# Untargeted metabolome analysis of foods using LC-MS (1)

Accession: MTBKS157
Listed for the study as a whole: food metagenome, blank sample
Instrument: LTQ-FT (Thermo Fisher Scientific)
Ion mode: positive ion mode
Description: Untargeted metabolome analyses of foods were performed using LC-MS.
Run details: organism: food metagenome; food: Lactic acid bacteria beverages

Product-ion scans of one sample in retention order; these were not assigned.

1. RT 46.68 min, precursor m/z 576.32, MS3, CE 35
mzs: [567.5178, 551.5327, 503.3885, 472.4302, 470.3868, 446.8228, 438.0101, 432.6600, 390.1957, 260.0864]
intensities: [87, 9, 66, 18, 95, 100, 13, 13, 13, 14]

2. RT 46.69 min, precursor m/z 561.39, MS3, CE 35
mzs: [552.3306, 488.3328, 474.3519, 470.3606, 442.1370, 431.5215, 198.3989, 168.0919]
intensities: [60, 100, 64, 76, 29, 56, 19, 7]

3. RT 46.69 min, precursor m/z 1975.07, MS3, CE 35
mzs: [1972.3245, 1966.8625, 1965.5667, 1951.8298, 1944.7224, 1941.0579, 1939.6223, 1915.6572, 1910.5271, 1872.1072]
intensities: [29, 34, 38, 100, 97, 42, 29, 31, 28, 32]

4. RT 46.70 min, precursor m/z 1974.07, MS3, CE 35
mzs: [1964.2256, 1962.4421, 1959.0359, 1953.8574, 1951.5115, 1950.5198, 1947.9167, 1947.0312, 1945.1951, 1891.9587]
intensities: [24, 27, 40, 17, 21, 11, 20, 72, 100, 9]

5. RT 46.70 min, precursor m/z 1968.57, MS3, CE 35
mzs: [1963.1355, 1960.8425, 1948.0173, 1945.7175, 1943.3757, 1942.7710, 1940.6882, 1924.5061, 1914.8157, 1896.2317]
intensities: [90, 31, 18, 58, 18, 19, 20, 55, 100, 30]

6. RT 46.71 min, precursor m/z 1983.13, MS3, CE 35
mzs: [1979.5598, 1977.6829, 1973.5435, 1963.5757, 1951.3362, 1947.5808, 1946.7205, 1943.7278, 1915.8296, 1903.4150]
intensities: [100, 9, 12, 25, 19, 20, 18, 11, 25, 13]

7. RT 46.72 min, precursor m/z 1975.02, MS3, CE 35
mzs: [1972.5825, 1970.2637, 1962.7515, 1958.1638, 1956.0435, 1952.2908, 1936.9094, 1928.4939, 1912.7947, 1880.1953]
intensities: [100, 38, 38, 22, 35, 26, 22, 25, 33, 27]

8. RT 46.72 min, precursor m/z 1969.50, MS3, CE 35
mzs: [1969.5115, 1967.6799, 1958.1980, 1956.8850, 1956.1780, 1954.5149, 1939.6970, 1932.5344, 1915.8911, 1903.6377]
intensities: [93, 74, 100, 56, 54, 34, 54, 39, 34, 53]

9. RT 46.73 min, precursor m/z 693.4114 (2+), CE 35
mzs: [1240.6932, 1239.6891, 1126.6738, 917.6153, 916.5285, 706.4933, 620.5632, 570.9844, 563.9002, 470.3781]
intensities: [9, 34, 28, 11, 100, 11, 62, 8, 12, 52]

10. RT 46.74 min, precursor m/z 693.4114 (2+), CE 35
mzs: [1240.6813, 1239.7048, 1127.6899, 1126.5811, 917.6686, 916.5179, 680.5085, 620.6581, 564.0327, 470.3472]
intensities: [27, 37, 12, 25, 41, 100, 12, 86, 12, 55]

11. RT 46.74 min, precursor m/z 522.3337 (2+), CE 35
mzs: [898.6105, 897.5947, 784.5419, 575.3878, 574.3268, 513.3074, 471.3658, 470.3589, 449.4081, 260.1378]
intensities: [26, 100, 27, 7, 56, 7, 6, 43, 24, 6]

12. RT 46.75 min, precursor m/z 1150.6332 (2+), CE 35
mzs: [1998.4591, 1991.3588, 1980.8542, 1976.0756, 1975.0876, 1973.1550, 1951.9347, 1932.6249, 1923.8678, 988.2312]
intensities: [100, 92, 17, 19, 33, 67, 22, 21, 16, 17]

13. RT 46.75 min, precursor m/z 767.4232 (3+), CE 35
mzs: [1993.8214, 1984.3329, 1981.0931, 1979.1200, 1973.7233, 1966.2512, 1964.3871, 1936.9612, 1906.6697, 988.0704]
intensities: [91, 27, 34, 51, 90, 100, 38, 48, 35, 69]

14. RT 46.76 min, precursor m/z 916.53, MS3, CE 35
mzs: [899.5274, 898.4816, 888.5334, 881.5556, 803.5909, 784.5917, 706.4971, 666.4188, 565.6865, 478.4421]
intensities: [88, 18, 66, 13, 36, 10, 100, 10, 9, 9]

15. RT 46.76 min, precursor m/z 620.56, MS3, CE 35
mzs: [607.3715, 606.4805, 570.9503, 565.6310, 563.8787, 556.8043, 549.8896, 541.2903, 515.5817, 514.6381]
intensities: [34, 86, 86, 9, 100, 7, 18, 7, 8, 35]

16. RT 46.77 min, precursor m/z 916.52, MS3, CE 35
mzs: [899.6100, 898.6512, 888.5406, 871.5800, 803.4828, 706.4371, 688.5408, 678.5498, 607.3295, 589.3627]
intensities: [42, 16, 52, 7, 16, 100, 6, 11, 9, 7]

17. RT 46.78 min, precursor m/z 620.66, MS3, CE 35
mzs: [606.6039, 571.6703, 570.9623, 564.6119, 563.9544, 555.7814, 550.3081, 515.2549, 514.5202, 506.3823]
intensities: [100, 23, 46, 18, 33, 54, 22, 38, 28, 32]

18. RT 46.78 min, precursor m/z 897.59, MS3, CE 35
mzs: [879.6838, 869.6387, 784.6270, 755.6241, 687.5549, 671.6330, 647.5742, 574.4984, 477.2372, 421.4485]
intensities: [32, 90, 100, 9, 71, 6, 28, 16, 16, 6]

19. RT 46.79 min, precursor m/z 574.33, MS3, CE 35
mzs: [556.3945, 546.4576, 545.7635, 505.4420, 461.3567, 432.4276, 364.3682, 341.5458, 324.1404, 251.1708]
intensities: [58, 100, 22, 34, 90, 23, 41, 16, 17, 54]

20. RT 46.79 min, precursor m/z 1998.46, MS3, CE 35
mzs: [1996.7124, 1992.0918, 1990.3547, 1983.3169, 1982.5808, 1980.2842, 1975.5579, 1971.1472, 1958.7546, 1936.7830]
intensities: [17, 34, 20, 100, 19, 44, 16, 18, 19, 16]

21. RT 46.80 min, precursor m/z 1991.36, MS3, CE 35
mzs: [1986.4233, 1984.6345, 1978.0305, 1977.0156, 1972.9104, 1955.4614, 1944.9895, 1928.7893, 1921.7209, 1909.5635]
intensities: [25, 34, 29, 100, 89, 52, 36, 46, 67, 31]

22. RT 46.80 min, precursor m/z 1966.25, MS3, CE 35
mzs: [1961.3091, 1956.2485, 1954.2461, 1953.4138, 1947.8201, 1947.0042, 1943.2424, 1933.1772, 1901.4841, 1894.4680]
intensities: [68, 39, 18, 12, 24, 28, 39, 100, 24, 36]

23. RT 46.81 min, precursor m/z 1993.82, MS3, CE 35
mzs: [1987.7397, 1978.6868, 1976.6453, 1973.1370, 1970.2319, 1962.4399, 1949.7869, 1948.3914, 1938.2771, 1921.5618]
intensities: [34, 100, 23, 17, 14, 18, 18, 15, 48, 27]

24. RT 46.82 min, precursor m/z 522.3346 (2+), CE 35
mzs: [898.6890, 897.6028, 784.5012, 680.4536, 574.3964, 513.5741, 470.3024, 449.3870, 364.3787, 260.2234]
intensities: [14, 100, 32, 9, 59, 15, 50, 23, 8, 7]

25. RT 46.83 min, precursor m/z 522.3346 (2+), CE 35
mzs: [898.6221, 897.6044, 785.5357, 784.5518, 575.4317, 574.3550, 471.3279, 470.3471, 449.5339, 260.2333]
intensities: [47, 100, 14, 32, 18, 71, 15, 52, 35, 12]

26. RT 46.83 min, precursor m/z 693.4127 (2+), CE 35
mzs: [1239.7430, 1126.6587, 917.6180, 916.5393, 706.4231, 680.3691, 620.4691, 571.0124, 564.0099, 470.3771]
intensities: [33, 19, 9, 100, 10, 9, 57, 7, 10, 47]

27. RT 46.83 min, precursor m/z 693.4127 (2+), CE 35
mzs: [1240.7300, 1239.7014, 1126.6982, 917.5398, 916.5334, 706.3862, 680.4494, 620.6273, 471.4795, 470.3411]
intensities: [27, 38, 18, 44, 100, 13, 14, 96, 12, 65]

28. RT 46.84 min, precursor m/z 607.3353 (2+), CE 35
mzs: [984.4727, 838.5375, 620.3017, 594.4099, 592.3128, 376.2578, 230.1671]
intensities: [52, 20, 61, 100, 9, 5, 8]

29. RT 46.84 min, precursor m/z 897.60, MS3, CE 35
mzs: [879.7007, 869.6141, 784.6343, 755.7282, 715.4816, 687.6270, 647.5512, 574.4005, 477.1274, 461.5234]
intensities: [32, 67, 100, 14, 10, 53, 18, 22, 14, 9]

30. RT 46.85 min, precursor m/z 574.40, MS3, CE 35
mzs: [556.5588, 546.5028, 529.2540, 505.2967, 489.2834, 461.4641, 460.7170, 364.3602, 341.2881, 251.2206]
intensities: [31, 100, 10, 17, 7, 31, 7, 37, 7, 32]

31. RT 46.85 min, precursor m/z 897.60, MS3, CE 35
mzs: [879.5605, 869.5746, 851.5157, 784.5919, 755.4786, 687.4798, 647.4406, 574.4052, 546.5711, 534.4567]
intensities: [27, 93, 7, 100, 7, 65, 22, 17, 7, 7]

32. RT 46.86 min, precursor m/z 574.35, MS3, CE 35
mzs: [556.5505, 546.4973, 505.3491, 489.3554, 461.4449, 432.3911, 364.3333, 319.1035, 251.1819, 210.9962]
intensities: [45, 100, 36, 19, 43, 24, 26, 11, 30, 8]

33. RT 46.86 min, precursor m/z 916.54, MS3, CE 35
mzs: [899.5356, 888.5513, 803.5602, 774.1923, 706.4288, 689.4844, 688.3643, 666.6091, 661.6428, 607.4237]
intensities: [47, 73, 45, 11, 100, 22, 9, 9, 9, 10]

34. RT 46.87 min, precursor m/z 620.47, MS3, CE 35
mzs: [606.4426, 571.7620, 570.9223, 564.6400, 563.8152, 556.6168, 552.4639, 515.3542, 514.4578, 499.1920]
intensities: [100, 19, 31, 10, 85, 10, 11, 21, 16, 14]

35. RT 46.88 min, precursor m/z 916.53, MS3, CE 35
mzs: [899.7473, 898.5295, 888.6671, 881.6006, 871.3554, 803.5171, 774.7458, 706.5306, 688.5727, 593.1001]
intensities: [25, 10, 52, 10, 8, 24, 7, 100, 15, 7]

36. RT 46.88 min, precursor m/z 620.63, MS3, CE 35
mzs: [612.0948, 606.8035, 571.0517, 564.0910, 549.8600, 540.3068, 515.3925, 506.6495, 499.4997, 210.9590]
intensities: [7, 77, 65, 100, 6, 8, 23, 11, 8, 6]

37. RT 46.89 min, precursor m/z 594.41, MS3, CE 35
mzs: [577.4870, 462.4496, 440.3588, 365.2685, 337.2045, 230.1883]
intensities: [100, 6, 5, 83, 43, 10]

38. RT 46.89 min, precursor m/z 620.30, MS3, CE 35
mzs: [602.4544, 592.4291, 575.4179, 521.3420, 507.3073, 478.3047, 457.3568, 408.2193, 376.2490, 358.3317]
intensities: [10, 100, 18, 6, 12, 12, 27, 8, 7, 8]

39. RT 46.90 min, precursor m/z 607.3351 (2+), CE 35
mzs: [984.5162, 838.5443, 620.3010, 594.4155, 592.4127, 230.1501]
intensities: [56, 16, 65, 100, 9, 7]

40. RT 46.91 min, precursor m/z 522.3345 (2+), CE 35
mzs: [898.7349, 897.6356, 784.5113, 680.4702, 575.4066, 574.3555, 513.6232, 470.3353, 449.4288, 364.3710]
intensities: [20, 100, 32, 8, 7, 64, 10, 48, 27, 9]

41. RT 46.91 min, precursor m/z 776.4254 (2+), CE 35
mzs: [926.4537, 920.5987, 862.3845, 854.7111, 827.4003, 748.6636, 734.1207, 725.4238, 707.4211, 676.1044]
intensities: [26, 34, 20, 21, 100, 24, 20, 89, 46, 29]

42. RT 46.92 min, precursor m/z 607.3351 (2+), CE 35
mzs: [985.6024, 984.5400, 838.4814, 621.2545, 620.3238, 595.3569, 594.3751, 592.3051, 376.2150, 230.1660]
intensities: [13, 47, 18, 14, 63, 14, 100, 9, 5, 9]

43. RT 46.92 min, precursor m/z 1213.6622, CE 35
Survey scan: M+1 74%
mzs: [1196.6399, 1195.5747, 1081.5533, 1001.5889, 984.6678, 838.4480, 821.2451, 609.3654, 594.4487, 577.5083]
intensities: [43, 14, 9, 53, 100, 77, 11, 9, 74, 8]

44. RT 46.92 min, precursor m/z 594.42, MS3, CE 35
mzs: [577.3420, 480.3851, 462.4176, 440.0468, 365.2609, 337.2867, 252.0429, 183.0760]
intensities: [87, 10, 11, 5, 100, 55, 4, 7]

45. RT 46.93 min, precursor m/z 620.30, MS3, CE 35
mzs: [602.3790, 592.4356, 575.3879, 521.3569, 507.0793, 457.2794, 429.3282, 408.3211, 376.2526, 358.2374]
intensities: [9, 100, 19, 16, 11, 48, 6, 8, 7, 12]

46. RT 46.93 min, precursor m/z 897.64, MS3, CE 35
mzs: [879.6647, 869.5408, 852.4332, 784.5632, 768.6491, 755.6110, 687.5104, 647.4182, 574.4413, 364.3076]
intensities: [33, 100, 12, 93, 7, 10, 61, 39, 22, 9]

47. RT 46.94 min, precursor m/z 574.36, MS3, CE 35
mzs: [556.4932, 546.5264, 505.3414, 461.4016, 460.7814, 364.3223, 341.2321, 324.2523, 269.1391, 251.1563]
intensities: [47, 100, 32, 36, 10, 58, 6, 10, 7, 11]

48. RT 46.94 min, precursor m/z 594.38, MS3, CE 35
mzs: [577.3524, 462.3422, 440.3983, 365.2156, 337.2579, 252.2474, 230.1344, 183.2384]
intensities: [100, 12, 8, 94, 45, 5, 8, 5]

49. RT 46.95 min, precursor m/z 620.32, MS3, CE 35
mzs: [602.2740, 592.3668, 575.2951, 521.2454, 507.4100, 478.2176, 457.2018, 429.3114, 358.1332, 245.1065]
intensities: [13, 100, 14, 11, 5, 7, 17, 8, 6, 10]

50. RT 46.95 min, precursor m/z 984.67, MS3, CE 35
mzs: [966.6522, 956.5836, 885.4177, 821.4408, 740.3636, 722.4967, 712.5732, 609.3917, 577.3571, 478.2745]
intensities: [33, 100, 16, 26, 76, 31, 16, 15, 15, 16]

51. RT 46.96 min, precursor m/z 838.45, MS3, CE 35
mzs: [821.5683, 820.4971, 609.4573, 594.4946, 593.8776, 577.2708, 365.1494]
intensities: [11, 8, 38, 100, 7, 9, 10]

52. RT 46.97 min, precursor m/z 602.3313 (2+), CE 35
mzs: [959.5232, 812.5169, 741.4691, 536.8057, 528.0474, 522.8593, 480.2784]
intensities: [23, 10, 6, 100, 10, 5, 16]

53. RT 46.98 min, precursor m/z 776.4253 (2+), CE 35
mzs: [936.1995, 926.5196, 837.1891, 827.5176, 761.6835, 725.5165, 707.3856, 701.6596, 663.2430, 478.4601]
intensities: [10, 33, 9, 100, 10, 52, 25, 10, 17, 8]

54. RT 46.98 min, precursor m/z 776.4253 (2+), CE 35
mzs: [1307.7531, 926.5300, 827.4754, 725.3962, 707.5089, 626.3967]
intensities: [6, 10, 100, 67, 34, 4]

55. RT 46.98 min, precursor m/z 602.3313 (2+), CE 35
mzs: [960.5738, 959.5206, 812.5011, 741.4774, 593.5402, 536.9896, 528.1099, 523.0342, 480.4249]
intensities: [8, 18, 7, 5, 6, 100, 7, 6, 15]

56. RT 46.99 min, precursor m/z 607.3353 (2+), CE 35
mzs: [984.5112, 838.4573, 620.3754, 594.3719, 592.3615, 478.2637, 331.1295, 230.1916]
intensities: [50, 21, 61, 100, 9, 4, 4, 7]

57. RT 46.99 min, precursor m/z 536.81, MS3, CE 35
mzs: [527.8234, 522.8898, 514.2014, 498.9136, 480.4138, 472.7960, 471.4752, 462.3721, 458.9775, 448.2327]
intensities: [67, 100, 16, 77, 48, 12, 72, 27, 13, 23]

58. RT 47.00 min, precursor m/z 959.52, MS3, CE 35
mzs: [942.3831, 931.6414, 812.5729]
intensities: [7, 100, 12]

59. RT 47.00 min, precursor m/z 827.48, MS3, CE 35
mzs: [583.3833, 566.2740, 565.2448, 555.4104, 486.3564, 472.4000, 455.3353, 453.0421, 425.1171, 342.2940]
intensities: [100, 14, 12, 7, 6, 7, 10, 18, 10, 8]

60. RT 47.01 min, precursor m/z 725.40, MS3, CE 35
mzs: [708.4280, 707.4532, 689.5807, 496.4131]
intensities: [10, 100, 4, 7]
